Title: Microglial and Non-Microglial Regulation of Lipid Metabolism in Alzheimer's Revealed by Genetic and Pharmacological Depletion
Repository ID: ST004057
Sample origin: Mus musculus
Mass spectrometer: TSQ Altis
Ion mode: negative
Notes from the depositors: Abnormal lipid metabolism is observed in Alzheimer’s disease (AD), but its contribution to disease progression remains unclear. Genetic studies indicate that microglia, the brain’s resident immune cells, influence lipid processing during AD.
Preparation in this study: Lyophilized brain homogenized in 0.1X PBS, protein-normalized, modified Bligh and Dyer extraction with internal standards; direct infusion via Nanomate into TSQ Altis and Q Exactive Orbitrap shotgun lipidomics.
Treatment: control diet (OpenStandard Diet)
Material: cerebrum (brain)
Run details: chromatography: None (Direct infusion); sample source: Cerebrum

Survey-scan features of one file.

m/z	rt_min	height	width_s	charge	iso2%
753.6	0.28	3.4e4	7	-	-
994.3	0.28	3.0e4	10	-	-
912.5	0.28	2.8e4	5	-	-
651.4	0.28	2.7e4	7	-	-
942.7	0.28	2.7e4	9	-	-
783.6	0.28	2.7e4	9	-	-
952.8	0.28	2.4e4	8	-	-
965.2	0.28	2.4e4	8	-	-
760.2	0.28	2.3e4	9	-	-
721.1	0.28	2.2e4	12	-	-
639.2	0.28	2.2e4	5	-	-
624.6	0.28	2.2e4	9	-	-
755.0	0.28	2.2e4	9	-	-
977.3	0.28	2.1e4	11	-	-
961.1	0.28	2.1e4	11	-	-
500.3	0.28	2.0e4	13	-	-
502.3	0.28	2.0e4	7	-	-
680.7	0.28	2.0e4	7	-	-
932.9	0.28	1.8e4	12	-	-
665.2	0.28	1.8e4	9	-	-
964.0	0.28	1.6e4	6	-	-
575.3	0.30	3.7e4	18	-	-
857.7	0.30	3.6e4	8	-	-
930.7	0.30	3.2e4	9	-	-
737.5	0.30	3.0e4	6	-	-
772.0	0.30	2.9e4	9	-	-
621.4	0.30	2.6e4	19	-	-
861.6	0.30	2.5e4	9	-	-
946.6	0.30	2.3e4	18	-	-
661.3	0.30	2.2e4	15	-	-
915.9	0.30	2.2e4	14	-	-
944.4	0.30	2.0e4	20	-	-
933.9	0.30	1.9e4	13	-	-
978.7	0.30	1.9e4	6	-	-
512.4	0.30	1.7e4	8	-	-
598.0	0.30	6.9e3	9	-	-
815.5	0.32	3.5e4	18	-	-
868.3	0.32	3.4e4	9	-	-
926.0	0.32	3.4e4	4	-	-
857.1	0.32	3.0e4	9	-	-
831.6	0.32	2.9e4	12	-	-
938.3	0.32	2.6e4	13	1	-
893.3	0.32	2.6e4	9	-	-
829.0	0.32	2.5e4	8	-	-
850.0	0.32	2.4e4	9	-	-
606.5	0.32	2.1e4	16	-	-
693.0	0.32	2.0e4	13	-	-
910.0	0.32	1.5e4	7	-	-
699.5	0.33	4.7e4	19	-	-
901.0	0.33	3.4e4	7	-	-
800.0	0.33	3.3e4	11	-	-
567.3	0.33	3.2e4	21	-	-
870.5	0.33	3.1e4	30	1	-
843.8	0.33	2.8e4	16	-	-
986.0	0.33	2.6e4	8	-	-
533.5	0.33	2.6e4	10	-	-
631.5	0.33	2.5e4	10	-	-
915.2	0.33	2.2e4	9	-	-
996.7	0.33	2.2e4	18	1	-
906.0	0.33	2.1e4	12	-	-
988.0	0.33	2.0e4	12	-	-
810.5	0.35	5.7e4	24	-	-
713.3	0.35	4.9e4	8	-	-
655.4	0.35	3.5e4	18	-	-
994.8	0.35	3.4e4	9	1	-
971.1	0.35	3.1e4	7	-	-
515.2	0.35	3.1e4	7	-	-
980.7	0.35	2.9e4	9	-	-
648.3	0.35	2.9e4	7	-	-
706.1	0.35	2.7e4	16	-	-
957.6	0.35	2.6e4	19	-	-
637.3	0.35	2.2e4	10	-	-
925.2	0.35	2.0e4	9	-	-
945.6	0.35	1.9e4	12	-	-
927.4	0.35	1.8e4	17	-	-
891.6	0.37	4.9e4	14	1	-
849.2	0.37	4.1e4	11	-	-
787.5	0.37	3.8e4	25	-	-
965.6	0.37	3.1e4	8	-	-
941.1	0.37	3.0e4	5	-	-
635.4	0.37	3.0e4	16	-	-
705.5	0.37	2.9e4	13	-	-
914.3	0.37	2.4e4	16	-	-
921.2	0.37	2.4e4	9	-	-
654.4	0.37	2.3e4	12	-	-
637.4	0.37	2.3e4	10	-	-
977.7	0.37	2.0e4	9	-	-
606.1	0.37	1.9e4	7	-	-
934.8	0.37	1.8e4	11	-	-
993.3	0.37	1.7e4	5	-	-
611.4	0.38	3.6e4	25	-	-
557.3	0.38	3.6e4	16	-	-
516.4	0.38	3.5e4	7	-	-
947.5	0.38	3.4e4	20	1	-
943.3	0.38	3.2e4	12	-	-
979.3	0.38	3.2e4	42	-	-
586.5	0.38	2.9e4	19	-	-
784.0	0.38	2.8e4	6	-	-
628.4	0.38	2.8e4	13	-	-
783.2	0.38	2.7e4	7	-	-
577.4	0.38	2.7e4	15	-	-
734.9	0.38	2.7e4	9	-	-
566.3	0.38	2.6e4	13	-	-
602.5	0.38	2.4e4	20	-	-
572.9	0.38	1.8e4	10	-	-
816.0	0.38	9.5e3	5	-	-
511.9	0.38	8.5e3	9	-	-
547.2	0.40	4.8e4	8	-	-
827.6	0.40	4.3e4	26	-	-
584.3	0.40	3.7e4	8	-	-
698.6	0.40	3.6e4	6	-	-
982.5	0.40	3.2e4	22	1	-
761.8	0.40	3.1e4	12	-	-
804.4	0.40	3.1e4	19	-	-
912.7	0.40	2.9e4	17	-	-
872.9	0.40	2.9e4	17	-	-
951.5	0.40	2.7e4	11	-	-
926.7	0.40	2.6e4	11	-	-
900.4	0.40	2.5e4	12	-	-
976.0	0.40	2.3e4	16	-	-
706.5	0.40	2.2e4	23	-	-
549.5	0.40	2.2e4	11	-	-
884.6	0.42	4.6e4	19	-	-
641.4	0.42	4.5e4	7	-	-
940.5	0.42	4.0e4	17	-	-
846.8	0.42	3.7e4	9	-	-
941.8	0.42	3.5e4	5	-	-
946.2	0.42	3.5e4	6	-	-
897.0	0.42	3.4e4	5	-	-
928.5	0.42	3.2e4	13	-	-
918.2	0.42	3.0e4	19	-	-
966.4	0.42	3.0e4	10	-	-
823.5	0.42	3.0e4	21	-	-
802.7	0.42	3.0e4	23	-	-
914.7	0.42	2.8e4	12	-	-
567.6	0.42	2.4e4	5	-	-
569.4	0.42	2.3e4	10	-	-
967.5	0.43	4.1e4	7	-	-
868.5	0.43	4.0e4	17	-	-
919.5	0.43	3.4e4	23	-	-
927.9	0.43	2.9e4	3	-	-
855.5	0.43	2.8e4	17	-	-
520.3	0.43	2.8e4	31	-	-
853.5	0.43	2.7e4	21	-	-
917.6	0.43	2.6e4	18	-	-
924.4	0.43	2.5e4	25	-	-
986.4	0.43	2.3e4	13	-	-
570.4	0.43	2.3e4	9	-	-
532.4	0.43	2.2e4	12	-	-
954.7	0.43	1.8e4	19	-	-
877.0	0.43	1.6e4	7	-	-
639.1	0.43	1.5e4	8	-	-
848.5	0.45	5.7e4	20	-	-
866.5	0.45	4.7e4	30	-	-
771.4	0.45	4.1e4	20	-	-
893.7	0.45	4.0e4	6	-	-
698.4	0.45	3.7e4	19	-	-
649.3	0.45	3.1e4	46	-	-
881.8	0.45	3.0e4	13	-	-
847.3	0.45	2.7e4	12	-	-
650.4	0.45	2.6e4	17	-	-
956.9	0.45	2.6e4	5	-	-
890.3	0.45	2.4e4	7	-	-
978.2	0.45	2.2e4	14	-	-
645.1	0.45	2.1e4	7	-	-
622.3	0.45	1.6e4	17	-	-
542.6	0.45	1.3e4	9	-	-
753.3	0.47	3.8e4	5	-	-
907.3	0.47	3.7e4	8	-	-
821.9	0.47	3.3e4	12	-	-
945.3	0.47	3.1e4	14	-	-
607.2	0.47	2.9e4	20	-	-
553.4	0.47	2.9e4	19	-	-
933.5	0.47	2.7e4	14	-	-
634.4	0.47	2.5e4	14	-	-
666.5	0.47	2.4e4	27	-	-
535.1	0.47	2.3e4	7	-	-
902.9	0.47	2.1e4	11	-	-
770.2	0.47	2.1e4	7	-	-
547.6	0.47	2.0e4	11	-	-
784.7	0.48	3.6e4	17	-	-
872.5	0.48	3.5e4	12	-	-
971.5	0.48	2.8e4	33	-	-
916.6	0.48	2.7e4	24	-	-
969.2	0.48	2.7e4	6	1	-
999.1	0.48	2.6e4	15	-	-
630.4	0.48	2.5e4	10	-	-
948.0	0.48	2.4e4	11	-	-
854.4	0.48	2.4e4	19	-	-
556.3	0.48	2.3e4	26	-	-
669.2	0.48	2.3e4	8	-	-
596.5	0.48	1.8e4	11	-	-
869.9	0.48	1.6e4	9	-	-
664.1	0.48	1.2e4	5	-	-
611.9	0.48	9.7e3	5	-	-
647.4	0.50	4.3e4	7	-	-
757.5	0.50	4.0e4	32	-	-
760.5	0.50	4.0e4	35	-	-
939.6	0.50	4.0e4	13	-	-
907.6	0.50	3.9e4	11	-	-
